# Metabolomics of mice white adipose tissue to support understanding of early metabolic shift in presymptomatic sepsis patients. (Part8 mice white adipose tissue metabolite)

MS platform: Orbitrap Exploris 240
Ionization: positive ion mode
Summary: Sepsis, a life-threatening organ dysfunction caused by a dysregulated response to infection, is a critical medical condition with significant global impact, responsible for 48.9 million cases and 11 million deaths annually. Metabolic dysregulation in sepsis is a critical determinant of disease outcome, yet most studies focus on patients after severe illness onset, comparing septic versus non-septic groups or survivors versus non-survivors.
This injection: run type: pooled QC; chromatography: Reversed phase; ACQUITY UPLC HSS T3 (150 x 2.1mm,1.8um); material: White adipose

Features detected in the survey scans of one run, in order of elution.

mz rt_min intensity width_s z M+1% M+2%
89.964 0.79 7.1e5 10 - - -
263.889 0.79 2.6e5 55 - - -
115.963 0.79 1.1e5 60 - - -
484.828 0.85 1.1e5 40 - - -
90.971 0.86 1.1e5 46 - - -
89.964 0.87 6.7e5 15 - - -
176.972 0.88 2.0e5 45 - - -
282.883 0.90 1.1e5 55 - - -
204.220 0.91 5.7e5 3 1 10 -
112.112 0.91 4.5e5 6 1 8 -
73.969 0.91 3.7e5 39 - - -
172.992 0.91 1.9e5 50 - - -
118.966 0.91 1.5e5 53 - - -
162.956 0.91 1.4e5 20 - - -
331.093 0.91 8.6e4 3 - - -
264.137 0.91 7.7e4 3 - - -
301.113 0.91 7.3e4 3 - - -
71.073 0.91 7.2e4 3 - - -
449.078 0.92 2.4e5 3 1 19 54
297.115 0.92 2.2e5 3 - - -
259.143 0.92 2.1e5 3 - - -
85.089 0.92 1.8e5 3 - - -
256.134 0.92 1.7e5 3 - - -
217.239 0.92 1.6e5 3 - - -
302.140 0.92 1.3e5 3 - - -
329.096 0.92 1.3e5 3 - - -
208.087 0.95 4.8e5 3 1 10 42
75.092 0.95 3.5e5 4 - - -
147.163 0.95 2.2e5 4 - - -
246.090 0.96 1.6e5 3 - - -
160.181 0.96 9.1e4 5 - - -
118.086 0.97 8.3e5 5 - - -
248.090 0.99 3.2e5 6 - - -
250.086 0.99 1.2e5 5 - - -
119.019 1.01 7.9e5 3 1 12 13
148.976 1.01 6.6e5 4 - - -
102.970 1.01 6.2e5 3 - - -
232.928 1.01 5.4e5 3 - - -
248.900 1.01 5.4e5 4 1 4 7
216.951 1.01 5.2e5 3 1 11 15
116.986 1.01 4.6e5 4 - - -
86.993 1.01 4.4e5 4 1 10 14
101.008 1.01 4.4e5 4 1 11 14
105.003 1.01 3.1e5 4 - - -
214.918 1.01 3.0e5 2 - - -
234.961 1.01 2.9e5 3 - - -
132.998 1.01 2.7e5 4 1 6 51
230.890 1.01 1.8e5 4 - - -
218.984 1.01 1.3e5 3 - - -
114.988 1.01 1.2e5 4 - - -
250.940 1.01 1.1e5 3 - - -
362.884 1.01 1.0e5 3 - - -
474.830 1.01 1.0e5 3 - - -
266.911 1.01 9.7e4 4 - - -
346.908 1.01 9.7e4 3 - - -
249.949 1.01 9.5e4 4 - - -
68.982 1.01 9.4e4 3 - - -
458.856 1.01 9.2e4 2 - - -
232.923 1.01 8.9e4 4 - - -
88.953 1.01 8.8e4 4 - - -
151.009 1.01 8.5e4 3 - - -
378.858 1.01 8.1e4 3 - - -
490.806 1.01 7.4e4 6 - - -
120.981 1.01 7.4e4 4 - - -
166.986 1.01 7.4e4 4 - - -
147.014 1.01 7.3e4 4 - - -
137.029 1.01 7.1e4 3 - - -
89.107 1.02 5.7e5 4 - - -
247.916 1.02 7.7e4 4 - - -
118.086 1.04 7.6e5 4 - - -
86.096 1.04 5.7e5 3 - - -
103.123 1.04 1.6e5 2 - - -
116.071 1.06 4.3e5 3 - - -
133.097 1.06 4.1e5 2 - - -
115.087 1.06 1.4e5 3 - - -
261.037 1.07 3.8e5 4 - - -
83.060 1.07 3.6e5 5 - - -
113.084 1.07 2.5e5 3 - - -
220.935 1.07 8.9e4 3 - - -
191.077 1.08 6.2e5 3 - - -
169.095 1.08 5.4e5 3 - - -
207.051 1.08 4.6e5 2 - - -
304.894 1.08 4.4e5 3 - - -
298.187 1.08 4.3e5 3 1 12 -
134.069 1.08 4.2e5 3 - - -
320.868 1.08 3.7e5 3 - - -
236.907 1.08 2.5e5 3 - - -
276.871 1.08 1.3e5 2 - - -
275.208 1.08 1.3e5 3 - - -
168.919 1.08 1.1e5 3 - - -
177.061 1.08 1.0e5 3 - - -
127.039 1.08 8.4e4 5 - - -
148.116 1.08 7.6e4 4 - - -
196.878 1.09 7.5e5 3 - - -
142.948 1.09 6.4e5 3 - - -
283.019 1.09 3.7e5 4 1 10 -
120.966 1.09 3.7e5 3 - - -
335.074 1.09 2.6e5 5 - - -
156.042 1.09 2.2e5 3 - - -
305.001 1.09 1.7e5 3 - - -
182.902 1.09 1.5e5 3 - - -
84.911 1.09 1.3e5 3 - - -
357.056 1.09 1.1e5 3 - - -
320.975 1.09 1.1e5 3 - - -
225.016 1.09 9.7e4 7 - - -
140.068 1.09 7.7e4 3 - - -
80.948 1.10 7.7e5 2 - - -
164.008 1.10 2.0e5 3 - - -
298.993 1.10 1.6e5 4 - - -
297.035 1.10 1.1e5 3 - - -
76.039 1.11 8.0e5 2 - - -
142.026 1.11 4.6e5 3 - - -
275.053 1.11 3.9e5 4 - - -
241.031 1.11 2.0e5 3 - - -
205.155 1.11 1.7e5 3 - - -
253.008 1.11 1.6e5 3 - - -
223.075 1.11 1.3e5 3 - - -
70.065 1.11 1.1e5 3 - - -
169.986 1.12 7.0e5 2 - - -
130.086 1.12 6.7e5 6 1 5 -
88.039 1.12 5.7e5 3 - - -
161.128 1.12 4.3e5 3 - - -
412.113 1.12 4.2e5 2 - - -
98.984 1.12 3.7e5 3 - - -
185.960 1.12 3.6e5 2 - - -
87.055 1.12 3.0e5 3 - - -
173.021 1.12 2.9e5 3 - - -
243.026 1.12 2.8e5 5 - - -
155.043 1.12 2.6e5 2 - - -
191.139 1.12 2.0e5 3 - - -
109.028 1.12 1.6e5 4 - - -
181.071 1.12 1.2e5 3 - - -
84.081 1.12 1.2e5 7 - - -
97.028 1.12 1.2e5 3 - - -
107.930 1.12 1.1e5 4 - - -
213.098 1.12 1.0e5 3 - - -
231.026 1.12 8.5e4 3 - - -
144.102 1.12 7.7e4 5 - - -
171.017 1.12 7.5e4 3 - - -
118.086 1.13 8.4e5 3 - - -
308.938 1.13 6.8e5 2 - - -
251.037 1.13 6.8e5 3 - - -
108.011 1.13 4.2e5 3 - - -
310.935 1.13 4.1e5 2 - - -
344.915 1.13 3.8e5 2 - - -
163.978 1.13 2.8e5 3 - - -
116.034 1.13 2.7e5 3 - - -
111.075 1.13 2.5e5 3 - - -
275.171 1.13 2.4e5 3 - - -
398.033 1.13 2.1e5 3 - - -
325.001 1.13 2.1e5 2 - - -
178.059 1.13 1.7e5 3 - - -
74.024 1.13 1.6e5 3 - - -
127.021 1.13 1.3e5 3 - - -
304.956 1.13 1.2e5 3 - - -
309.166 1.13 1.2e5 3 - - -
331.070 1.13 1.1e5 3 - - -
213.207 1.13 9.3e4 3 - - -
420.015 1.13 9.2e4 2 - - -
86.096 1.14 7.9e5 3 - - -
222.029 1.14 4.5e5 4 - - -
420.931 1.14 4.3e5 3 - - -
185.071 1.14 3.6e5 4 - - -
125.000 1.14 3.5e5 3 - - -
335.022 1.14 3.3e5 3 - - -
422.928 1.14 3.1e5 3 - - -
273.969 1.14 2.8e5 3 - - -
196.968 1.14 2.8e5 4 - - -
109.076 1.14 2.7e5 3 - - -
218.150 1.14 2.2e5 5 - - -
385.962 1.14 7.8e4 2 - - -
175.144 1.16 8.3e5 3 - - -
216.063 1.16 7.1e5 3 - - -
92.016 1.16 1.8e5 3 - - -
283.998 1.16 1.1e5 3 - - -
101.071 1.18 5.0e5 3 - - -
326.108 1.18 2.2e5 3 - - -
148.097 1.18 8.5e4 3 - - -
169.058 1.19 3.3e5 3 - - -
247.001 1.19 1.5e5 3 - - -
185.032 1.19 1.4e5 4 - - -
102.091 1.20 8.6e5 3 - - -
348.006 1.20 3.0e5 3 - - -
132.066 1.20 1.7e5 4 - - -
125.001 1.21 6.3e5 3 - - -
285.070 1.21 3.8e5 2 - - -
116.071 1.21 2.3e5 4 - - -
124.998 1.21 2.3e5 3 - - -
247.058 1.21 2.1e5 3 - - -
76.076 1.21 2.1e5 3 - - -
257.248 1.21 1.6e5 66 - - -
172.992 1.21 1.6e5 11 - - -
158.092 1.21 1.0e5 3 - - -
153.092 1.22 8.2e5 3 - - -
170.092 1.22 7.9e5 3 - - -
102.055 1.22 5.3e5 5 - - -
358.035 1.22 4.6e5 3 - - -
357.027 1.22 4.3e5 3 - - -
198.124 1.22 2.6e5 3 - - -
140.143 1.22 2.3e5 3 - - -
135.081 1.22 2.0e5 3 - - -
71.073 1.22 1.3e5 3 - - -
115.963 1.22 1.1e5 217 - - -
90.971 1.22 9.9e4 12 - - -
124.087 1.22 8.9e4 3 - - -
162.076 1.22 8.1e4 5 - - -
137.970 1.22 7.4e4 8 - - -
204.089 1.22 7.3e4 5 - - -
104.071 1.23 7.4e5 3 - - -
198.097 1.23 4.3e5 5 - - -
106.086 1.23 2.7e5 3 - - -
301.152 1.23 2.6e5 2 - - -
180.087 1.23 2.6e5 3 - - -
247.986 1.23 2.1e5 3 - - -
145.050 1.23 1.1e5 7 - - -
164.109 1.23 8.9e4 4 - - -
132.102 1.24 1.5e5 6 - - -
86.060 1.24 1.4e5 6 - - -
203.053 1.25 7.3e5 5 - - -
148.114 1.25 3.5e5 3 - - -
160.097 1.25 3.2e5 3 - - -
219.027 1.25 1.2e5 7 - - -
162.112 1.25 9.5e4 4 - - -
122.027 1.27 1.8e5 3 - - -
227.114 1.27 1.5e5 3 - - -
90.091 1.27 1.4e5 4 - - -
156.042 1.28 1.4e5 5 - - -
150.113 1.29 8.9e4 5 - - -
140.068 1.30 2.0e5 4 - - -
505.830 1.30 9.2e4 4 - - -
241.130 1.31 7.1e5 3 1 17 -
159.076 1.31 2.7e5 3 - - -
176.103 1.31 2.2e5 4 - - -
264.873 1.31 1.2e5 7 - - -
168.087 1.32 3.7e5 3 - - -
146.081 1.32 1.5e5 4 - - -
263.889 1.32 9.2e4 7 - - -
189.016 1.32 8.0e4 3 - - -
144.066 1.33 2.0e5 3 - - -
150.076 1.33 1.8e5 3 - - -
133.050 1.33 1.3e5 3 - - -
177.956 1.33 1.3e5 15 - - -
164.128 1.33 1.1e5 3 - - -
112.087 1.33 8.4e4 3 - - -
138.055 1.34 5.4e5 3 - - -
168.066 1.34 4.8e5 3 - - -
260.053 1.34 3.7e5 3 1 9 -
222.097 1.34 2.6e5 3 - - -
218.114 1.34 2.3e5 3 - - -
126.055 1.34 2.2e5 3 - - -
286.961 1.34 9.9e4 3 - - -
87.044 1.35 3.1e5 2 - - -
86.060 1.35 2.4e5 3 - - -
140.118 1.35 7.9e4 3 - - -
104.071 1.37 6.2e5 3 - - -
193.088 1.37 2.5e5 3 - - -
181.033 1.37 1.8e5 3 - - -
144.102 1.37 1.3e5 2 - - -
90.055 1.37 1.2e5 7 - - -
192.980 1.38 6.9e5 3 - - -
193.151 1.38 4.4e5 3 - - -
239.021 1.38 2.9e5 3 - - -
114.055 1.38 1.6e5 7 - - -
111.148 1.39 8.4e5 3 - - -
68.130 1.39 3.2e5 3 - - -
119.959 1.39 2.6e5 7 - - -
66.116 1.39 2.4e5 3 - - -
66.115 1.39 1.5e5 3 - - -
288.248 1.39 1.5e5 3 - - -
75.969 1.39 1.0e5 9 - - -
121.954 1.39 9.9e4 12 - - -
85.028 1.40 7.2e5 4 - - -
163.110 1.40 6.3e5 3 - - -
88.076 1.40 4.5e5 10 - - -
68.129 1.40 1.8e5 3 - - -
146.937 1.40 8.5e4 35 - - -
203.086 1.41 6.7e5 3 - - -
188.176 1.41 3.3e5 2 - - -
175.988 1.41 9.5e4 6 - - -
72.937 1.42 8.0e4 49 - - -
247.042 1.43 6.2e5 3 - - -
73.969 1.43 3.6e5 18 - - -
242.087 1.43 1.6e5 3 - - -
263.016 1.43 1.3e5 3 - - -
235.092 1.43 8.9e4 2 - - -
189.039 1.44 2.1e5 3 - - -
165.076 1.44 1.1e5 2 - - -
150.076 1.44 7.3e4 3 - - -
360.150 1.45 2.4e5 5 - - -
365.105 1.45 9.0e4 6 1 19 -
144.066 1.47 4.0e5 4 1 8 -
162.076 1.47 3.1e5 3 - - -
260.053 1.47 2.3e5 3 1 15 -
465.169 1.47 1.9e5 2 - - -
126.055 1.47 1.9e5 5 - - -
215.995 1.47 1.8e5 3 - - -
252.144 1.47 1.2e5 3 - - -
161.092 1.47 1.2e5 3 - - -
117.068 1.47 1.1e5 3 - - -
278.128 1.47 8.7e4 3 - - -
168.066 1.48 5.0e5 4 1 9 -
118.943 1.48 1.7e5 37 - - -
120.066 1.49 2.2e5 3 - - -
325.113 1.49 1.0e5 4 - - -
191.103 1.50 3.1e5 2 - - -
173.042 1.50 2.7e5 3 - - -
189.135 1.50 2.6e5 3 - - -
119.959 1.50 1.6e5 4 - - -
168.087 1.50 1.4e5 3 - - -
218.113 1.50 7.7e4 5 - - -
176.128 1.51 8.6e5 3 - - -
111.055 1.52 2.5e5 3 - - -
224.113 1.53 3.2e5 3 - - -
192.123 1.53 8.7e4 3 - - -
332.147 1.55 7.1e5 2 - - -
147.076 1.55 4.5e5 3 - - -
345.078 1.55 3.1e5 2 - - -
232.001 1.55 2.5e5 3 - - -
134.961 1.55 1.9e5 17 - - -
102.055 1.55 1.9e5 3 - - -
177.956 1.55 1.7e5 29 - - -
112.050 1.55 1.3e5 4 - - -
154.059 1.55 1.2e5 4 - - -
88.022 1.55 1.2e5 3 - - -
249.156 1.55 1.1e5 3 - - -
127.050 1.55 9.7e4 3 - - -
87.055 1.55 8.4e4 3 - - -
136.048 1.55 7.8e4 4 - - -
159.946 1.55 7.4e4 9 - - -
189.135 1.56 5.1e5 2 - - -
162.956 1.56 4.7e5 3 - - -
286.105 1.56 4.2e5 2 - - -
80.049 1.56 3.5e5 16 - - -
143.082 1.56 3.2e5 3 - - -
219.098 1.56 3.2e5 2 - - -
100.076 1.56 3.0e5 3 - - -
252.144 1.56 2.6e5 3 - - -
246.181 1.56 2.3e5 3 - - -
191.103 1.56 2.3e5 3 - - -
172.992 1.56 2.1e5 28 - - -
201.087 1.56 2.1e5 4 - - -
163.940 1.56 2.0e5 18 - - -
87.044 1.56 1.8e5 3 - - -
90.971 1.56 1.2e5 55 - - -
148.060 1.56 1.0e5 3 - - -
112.087 1.56 9.7e4 3 - - -
220.118 1.56 8.8e4 4 - - -
72.961 1.56 8.4e4 15 - - -
94.065 1.56 7.8e4 3 - - -
83.060 1.56 7.6e4 40 - - -
322.879 1.56 7.3e4 38 - - -
88.039 1.56 7.0e4 40 - - -
215.016 1.58 4.2e5 3 1 7 -
88.076 1.58 2.2e5 6 - - -
260.197 1.58 1.5e5 3 - - -
230.990 1.58 1.1e5 3 - - -
292.103 1.58 7.2e4 3 - - -
224.076 1.59 1.9e5 11 - - -
169.097 1.59 8.4e4 4 - - -
152.071 1.59 7.5e4 7 - - -
292.018 1.61 2.3e5 4 - - -
132.102 1.61 1.7e5 8 - - -
521.106 1.61 1.6e5 3 - - -
252.078 1.61 1.1e5 3 - - -
294.016 1.61 1.1e5 4 - - -
523.103 1.61 8.4e4 2 - - -
302.026 1.61 7.4e4 4 - - -
284.089 1.63 4.3e5 4 1 9 -
277.103 1.63 1.0e5 3 - - -
161.092 1.64 6.8e5 4 1 7 -
144.066 1.64 5.9e5 4 1 6 -
116.107 1.65 1.3e5 4 - - -
90.091 1.65 7.9e4 5 - - -
175.108 1.66 7.9e4 3 - - -
217.068 1.68 1.2e5 4 - - -
163.060 1.68 9.1e4 4 - - -
74.096 1.69 5.3e5 17 - - -
188.115 1.70 2.6e5 3 2 17 -
375.224 1.70 1.9e5 3 - - -
248.113 1.73 4.2e5 4 1 12 -
141.066 1.73 2.5e5 4 - - -
203.223 1.73 1.5e5 144 - - -
114.091 1.74 2.1e5 16 - - -
400.800 1.74 8.3e4 27 - - -
127.073 1.75 3.9e5 3 - - -
198.087 1.76 1.1e5 3 - - -
187.108 1.78 2.0e5 4 - - -
462.825 1.78 1.4e5 12 1 16 19
317.193 1.78 8.4e4 4 - - -
232.129 1.79 1.1e5 3 - - -
484.828 1.79 9.4e4 13 1 17 -
216.140 1.80 2.7e5 3 - - -
360.224 1.80 8.8e4 3 - - -
324.059 1.81 2.3e5 4 - - -
229.118 1.81 9.9e4 4 - - -
255.098 1.82 4.6e5 3 - - -
123.055 1.82 4.3e5 5 1 7 -
218.011 1.82 2.2e5 4 - - -
160.133 1.84 7.9e4 4 - - -
116.107 1.84 7.8e4 4 - - -
